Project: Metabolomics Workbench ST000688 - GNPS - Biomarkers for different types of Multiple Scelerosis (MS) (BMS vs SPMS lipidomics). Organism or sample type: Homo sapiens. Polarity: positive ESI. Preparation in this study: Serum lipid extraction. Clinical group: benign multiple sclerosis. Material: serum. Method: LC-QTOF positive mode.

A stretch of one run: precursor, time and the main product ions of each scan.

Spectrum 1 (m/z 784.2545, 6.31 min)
125.000/4 184.073/100 185.076/43 186.078/17 782.049/6

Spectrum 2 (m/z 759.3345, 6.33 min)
86.098/4 125.000/8 184.073/100 184.957/7 185.075/29 757.130/11

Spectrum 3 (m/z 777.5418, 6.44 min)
184.072/4 443.258/1 478.261/1 478.327/11 479.332/2 502.259/1 502.329/15 503.335/1 521.300/1 575.502/6 576.507/1 605.549/4 637.422/2 649.420/5 649.924/3 664.271/2 737.438/2 748.511/1 772.512/1 775.023/1 775.051/1 777.543/100

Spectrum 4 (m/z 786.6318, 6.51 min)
125.000/5 184.073/100 185.076/54 186.078/27 784.056/9

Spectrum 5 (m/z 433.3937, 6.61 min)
83.091/2 137.097/3 138.097/2 165.090/35 166.094/39 167.096/16 433.394/100

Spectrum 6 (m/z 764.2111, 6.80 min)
184.073/100 185.076/48 186.078/48 187.080/10 579.537/10 762.141/5

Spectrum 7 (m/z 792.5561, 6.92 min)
184.073/14 651.535/97 786.602/3 792.565/100

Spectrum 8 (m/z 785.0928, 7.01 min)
184.073/100 185.076/10

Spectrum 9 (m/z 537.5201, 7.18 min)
253.272/10 254.274/8 264.267/44 265.271/100 266.274/82 267.277/23 271.281/3 281.295/8 282.279/26 283.283/9 284.286/11 285.290/4 299.305/11 507.526/9 517.520/3 519.522/26

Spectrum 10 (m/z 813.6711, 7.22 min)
124.999/6 184.073/100 185.075/38 811.001/11

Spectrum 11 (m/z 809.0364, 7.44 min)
125.000/7 146.981/6 184.072/100 185.075/7 504.344/9 505.345/8 506.358/10 604.536/6 624.569/10 625.516/10 625.571/33 626.523/24 626.578/28 748.562/10 749.510/10 749.564/45 750.513/39 750.569/60 751.521/6 784.585/6 788.617/25 807.014/5

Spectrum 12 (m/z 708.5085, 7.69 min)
184.073/2 383.140/2 495.268/16 551.332/22 607.391/31 642.523/3 663.455/48 708.511/100

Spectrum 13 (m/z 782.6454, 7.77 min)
184.073/89 236.240/3 264.269/11 390.308/3 577.518/4 590.583/5 599.503/16 602.586/25 604.608/7 620.596/8 641.585/69 723.494/22 780.079/5 782.650/100

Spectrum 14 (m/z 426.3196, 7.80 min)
86.099/2 118.922/3 136.931/2 162.946/16 166.061/1 180.957/5 184.074/3 222.020/4 240.031/3 258.045/1 264.268/15 265.272/2 285.189/1 294.199/1 307.205/1 347.223/1 396.784/1 404.314/1 411.311/1 417.313/16 417.815/6 426.320/100

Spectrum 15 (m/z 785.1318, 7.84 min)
184.073/100 185.075/5 264.268/7 587.601/4 604.604/5 605.608/16 726.512/5 767.655/37

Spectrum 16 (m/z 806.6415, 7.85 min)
184.072/5 361.274/6 387.288/2 420.322/1 446.338/5 504.844/1 586.590/3 604.604/2 605.609/1 623.500/2 665.588/5 747.494/1 766.540/1 777.107/2 777.606/2 788.602/1 804.020/1 806.643/100

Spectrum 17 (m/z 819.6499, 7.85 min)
184.073/5 504.844/1 517.852/1 586.594/2 587.595/1 604.602/3 605.610/1 612.605/3 630.616/4 631.622/1 636.625/5 760.534/1 760.618/11 766.544/1 790.115/6 790.617/4 817.006/1 817.500/1 819.652/100

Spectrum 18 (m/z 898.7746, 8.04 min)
86.097/8 198.089/3 693.618/8 715.600/19 813.584/4 827.702/5 839.591/76 872.649/3 898.776/100

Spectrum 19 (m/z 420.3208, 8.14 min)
71.085/1 162.945/18 166.061/2 180.955/3 184.070/5 222.018/2 240.031/4 264.271/12 265.274/2 301.203/3 313.003/2 325.039/9 367.327/3 381.777/2 385.346/2 403.149/2 410.805/3 411.313/27 411.814/14 420.320/100

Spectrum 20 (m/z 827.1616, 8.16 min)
184.073/100 185.075/3 640.601/24 764.592/24 797.622/3 809.688/4 823.667/11 827.159/59

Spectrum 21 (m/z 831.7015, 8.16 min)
184.073/20 185.075/1 648.508/1 650.640/2 651.646/5 668.653/2 669.659/12 771.537/1 772.501/2 772.572/1 813.677/1 813.716/1 823.656/1 824.664/2 825.681/1 831.697/100

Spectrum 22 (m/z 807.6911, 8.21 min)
184.073/2 600.609/1 618.617/1 624.505/2 624.568/4 624.626/8 748.499/2 748.562/7 748.619/21 807.693/100

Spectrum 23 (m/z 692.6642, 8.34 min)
59.063/10 184.072/2 262.253/2 280.263/1 301.142/8 302.143/5 308.296/3 309.278/6 337.267/1 339.288/1 413.263/13 414.270/23 426.396/3 469.413/1 474.368/1 573.493/1 616.606/2 656.630/3 657.574/2 674.647/10 675.582/2 692.665/100

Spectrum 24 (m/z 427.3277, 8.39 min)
93.072/1 104.107/3 118.919/3 121.100/2 136.931/3 162.945/24 180.958/4 184.071/5 185.119/5 203.127/3 222.020/5 240.030/4 252.150/1 262.984/2 264.269/18 265.271/2 315.248/1 344.986/3 406.338/2 418.323/40 418.824/6 427.328/100

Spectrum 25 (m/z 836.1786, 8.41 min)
184.074/7 614.620/3 616.633/3 632.636/3 633.637/3 634.647/3 652.601/6 653.554/4 653.603/11 654.620/2 695.633/6 776.596/5 777.547/2 777.597/32 778.612/5 805.139/3 806.639/4 807.146/3 833.455/2 834.596/2 834.677/17 836.179/100

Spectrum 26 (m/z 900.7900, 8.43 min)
86.097/7 184.073/2 198.089/3 695.633/3 717.618/7 829.715/6 840.693/1 841.607/33 900.790/100

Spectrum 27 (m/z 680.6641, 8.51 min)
59.062/12 263.236/6 381.302/6 383.315/72 407.316/100 409.331/12 495.268/11 547.473/5 551.330/15 575.503/94 604.597/5 607.393/21 662.645/5 663.453/56 670.609/17 680.665/84

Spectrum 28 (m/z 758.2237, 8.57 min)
147.065/2 149.043/1 184.073/24 207.031/1 221.084/4 225.041/1 239.093/1 267.000/1 281.051/18 295.104/1 299.062/4 326.965/2 341.018/7 355.070/7 359.030/2 415.036/6 429.089/11 503.107/15 741.196/1 755.775/1 758.223/100

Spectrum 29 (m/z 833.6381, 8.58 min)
124.997/4 146.981/6 184.073/60 185.073/4 536.440/4 574.493/4 627.547/11 649.516/18 650.522/51 650.581/62 773.514/12 773.600/12 774.516/60 774.581/100 803.608/7 804.107/5 804.127/3 815.718/3 829.708/5 830.544/9

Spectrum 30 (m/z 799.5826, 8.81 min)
184.072/13 521.359/1 523.370/1 571.468/1 593.454/3 740.467/1 740.562/1 796.996/1 797.074/1 799.586/100

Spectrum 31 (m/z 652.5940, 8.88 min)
264.268/21 265.271/29 266.275/10 283.282/4 616.629/9 632.630/4 634.641/100 652.594/15

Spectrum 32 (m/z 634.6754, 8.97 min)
264.268/15 265.271/21 266.283/80 268.299/11 283.284/3 284.294/14 368.389/26 616.639/100 632.606/3

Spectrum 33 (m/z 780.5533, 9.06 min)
146.981/1 184.073/3 574.492/1 575.498/2 597.484/11 721.476/13 727.615/1 745.620/2 762.604/1 778.023/1 780.552/100

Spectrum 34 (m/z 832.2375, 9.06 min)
146.982/2 184.072/29 185.075/6 221.084/2 281.053/6 299.062/2 341.016/4 355.070/29 415.037/3 429.091/4 503.110/6 520.454/3 597.489/3 601.504/3 627.531/5 649.519/29 772.607/8 773.510/46 832.240/100

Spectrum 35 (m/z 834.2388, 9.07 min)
146.980/4 184.072/41 281.047/4 355.070/9 356.070/8 357.067/11 431.093/4 505.108/7 535.439/11 549.489/11 561.449/15 563.463/9 575.503/11 577.522/9 651.531/42 651.584/7 774.601/5 775.524/47 775.580/18 817.710/8 832.686/4 834.239/100

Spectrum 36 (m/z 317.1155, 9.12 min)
81.073/4 98.975/9 154.928/6 214.955/20 256.965/100 271.209/11 317.115/78

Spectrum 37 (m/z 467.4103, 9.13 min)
57.073/1 69.071/2 81.070/1 85.102/2 95.087/1 183.179/1 211.197/1 407.294/1 467.409/100

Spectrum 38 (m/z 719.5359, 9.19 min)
184.073/3 185.074/1 309.293/1 337.264/1 441.301/3 465.400/4 519.434/3 521.445/1 577.508/4 631.436/5 631.461/4 701.527/1 715.591/11 719.542/100

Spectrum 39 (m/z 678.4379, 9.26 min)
264.269/5 292.300/9 361.357/5 362.359/7 363.360/3 641.634/4 642.642/9 643.639/100 660.666/30 664.652/6

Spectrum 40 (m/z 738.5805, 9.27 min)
80.949/6 438.363/3 439.375/4 440.383/4 441.382/3 463.381/1 464.383/4 465.388/5 466.398/3 467.409/2 492.416/2 521.454/4 522.462/3 523.467/2 549.484/2 551.489/2 576.505/3 577.511/5 605.542/3 680.622/38 700.661/3 738.581/100

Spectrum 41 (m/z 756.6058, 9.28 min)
184.074/3 337.242/16 355.253/6 373.267/1 397.293/2 416.309/1 696.589/36 714.602/1 741.602/2 756.609/100

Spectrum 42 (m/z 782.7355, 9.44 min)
88.113/6 146.981/4 184.073/63 264.268/22 495.440/3 502.498/16 509.420/3 523.474/10 551.506/67 577.518/5 599.501/16 681.634/3 723.496/21 723.548/2 782.739/100

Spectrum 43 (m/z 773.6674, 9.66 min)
184.073/4 243.212/1 257.211/2 261.220/7 285.241/1 313.275/2 317.247/2 443.408/1 467.416/1 471.419/1 493.428/2 495.440/12 499.450/2 517.425/9 545.461/4 547.478/1 573.490/6 601.519/1 647.548/1 755.657/10 755.742/1 773.666/100

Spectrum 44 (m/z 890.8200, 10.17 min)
88.112/6 262.251/1 264.268/9 364.356/1 573.489/2 575.502/1 577.518/9 579.536/26 586.592/11 589.481/1 603.532/2 605.547/2 612.606/2 617.515/1 829.726/2 829.746/1 872.843/1 873.755/6 890.827/100

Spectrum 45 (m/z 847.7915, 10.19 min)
263.237/4 313.274/4 547.473/23 548.477/43 549.489/55 550.492/90 551.504/11 552.508/21 573.489/56 574.492/100 575.504/40 576.507/79 577.519/6 578.523/12 601.519/15 602.523/42 604.539/4 812.720/6 830.733/27 845.022/4

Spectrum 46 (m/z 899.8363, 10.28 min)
261.221/7 339.290/9 340.293/5 549.489/7 550.492/12 575.504/18 576.508/32 577.520/8 578.523/14 598.492/9 599.504/59 600.508/100 601.519/50 602.522/88 603.535/36 604.539/69 625.519/18 626.523/42 628.538/11 864.753/14 882.764/86 896.887/5

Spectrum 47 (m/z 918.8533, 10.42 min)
264.268/4 612.885/6 613.892/84 614.624/4 614.896/100 615.899/7 879.741/3 918.861/30

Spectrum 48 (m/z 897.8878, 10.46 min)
264.268/85 265.270/100 266.276/27 575.501/27 576.508/49 577.521/23 578.512/28 593.536/18 599.502/38 600.507/31 601.510/23 612.611/23 614.614/34 615.623/66 616.631/76 617.632/68 624.514/30 625.514/20 880.741/40 894.781/65 895.771/91 895.860/51

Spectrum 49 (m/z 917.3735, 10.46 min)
611.881/9 612.887/100 613.893/58 614.896/6

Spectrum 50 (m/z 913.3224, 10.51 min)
566.524/6 577.513/4 591.536/14 592.540/19 599.495/5 601.517/5 608.859/15 609.867/13 610.871/13 611.874/7 612.888/6 623.494/7 625.515/7 626.524/6 627.527/7 632.628/4 649.514/5 855.744/39 895.865/14 896.775/8 905.750/100 913.319/42

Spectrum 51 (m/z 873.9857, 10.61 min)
263.239/5 264.267/8 265.272/16 313.270/5 551.508/6 573.489/11 574.489/25 575.502/100 576.509/32 577.519/88 578.524/7 591.530/24 599.495/12 600.506/26 601.519/83 603.531/28 616.633/12 617.635/10 839.209/5 856.752/25 857.762/6 859.778/19

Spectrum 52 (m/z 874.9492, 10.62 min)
263.236/3 575.503/100 576.511/3 577.519/83 601.520/92 603.536/13 839.746/3 857.758/13

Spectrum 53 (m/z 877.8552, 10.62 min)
265.253/5 575.505/19 576.508/33 577.518/74 578.521/100 579.533/19 580.538/28 603.535/59 604.538/88 605.550/4 606.551/6 860.781/11 874.982/4

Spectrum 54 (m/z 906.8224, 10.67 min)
576.506/2 577.510/3 578.520/1 579.528/1 580.529/2 581.530/1 602.521/2 603.528/5 604.532/9 605.539/15 606.545/14 607.552/13 608.562/6 609.567/5 631.554/1 632.569/3 633.569/3 871.794/1 889.805/3 906.833/100

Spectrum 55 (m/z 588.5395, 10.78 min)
238.251/5 252.268/24 266.278/2 354.368/2 425.318/2 588.540/100

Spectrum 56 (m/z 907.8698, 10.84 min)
577.518/22 578.522/39 579.527/5 580.529/3 603.537/17 604.539/34 605.544/83 606.549/93 607.559/100 608.563/90 609.572/12 610.574/10 633.579/19 634.584/34 890.817/6 904.913/3

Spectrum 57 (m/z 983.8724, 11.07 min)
203.178/1 269.225/1 287.240/1 578.526/1 598.491/1 601.518/2 626.519/2 635.600/2 636.600/1 661.612/7 662.616/10 663.632/1 664.629/1 684.599/4 846.548/2 901.786/1 923.513/1 924.652/1 925.822/3 965.829/1 966.864/5 983.884/100

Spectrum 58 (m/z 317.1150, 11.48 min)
88.113/3 93.070/2 98.973/5 121.027/6 149.021/56 196.947/3 198.864/2 213.013/2 214.950/3 219.094/3 256.963/24 282.164/4 282.252/2 299.247/5 300.128/6 317.115/100

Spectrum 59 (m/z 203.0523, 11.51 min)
60.047/3 82.999/18 101.008/20 101.949/10 102.091/10 102.129/10 119.018/3 121.044/4 131.048/4 142.973/7 143.034/4 143.056/17 143.089/3 159.087/3 161.064/11 161.095/5 173.104/3 186.052/4 186.116/3 186.991/4 188.128/3 203.052/100

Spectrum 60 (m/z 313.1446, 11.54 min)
62.984/3 91.054/71 105.027/5 149.023/100 150.023/3 205.084/24 210.926/6 226.986/9 239.071/5 269.033/4 313.142/8

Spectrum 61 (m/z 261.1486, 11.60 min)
71.953/7 98.976/100 99.979/26 116.984/5 137.095/6 140.002/34 140.979/5 141.005/20 158.009/7 158.997/26 159.031/40 159.998/5 160.036/25 177.044/16 178.047/9 178.956/9 200.060/9 200.927/12 201.027/10 201.063/19 201.103/5 242.974/26

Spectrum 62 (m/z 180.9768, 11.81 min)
54.986/6 61.067/24 77.043/11 79.056/13 98.975/100 103.955/7 105.034/7 121.008/8 121.122/28 121.959/8 122.977/10 123.079/10 137.109/8 138.970/8 139.041/12 139.088/13 139.921/19 139.968/10 140.001/21 163.114/10 163.975/8 180.978/22

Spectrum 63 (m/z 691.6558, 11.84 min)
301.141/11 369.351/1 370.355/2 413.266/30 691.661/100

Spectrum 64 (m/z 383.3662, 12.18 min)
175.148/4 301.141/100 301.212/3 301.290/8 302.145/3 313.289/3 383.367/64

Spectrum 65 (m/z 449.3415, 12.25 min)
59.062/100 301.140/6
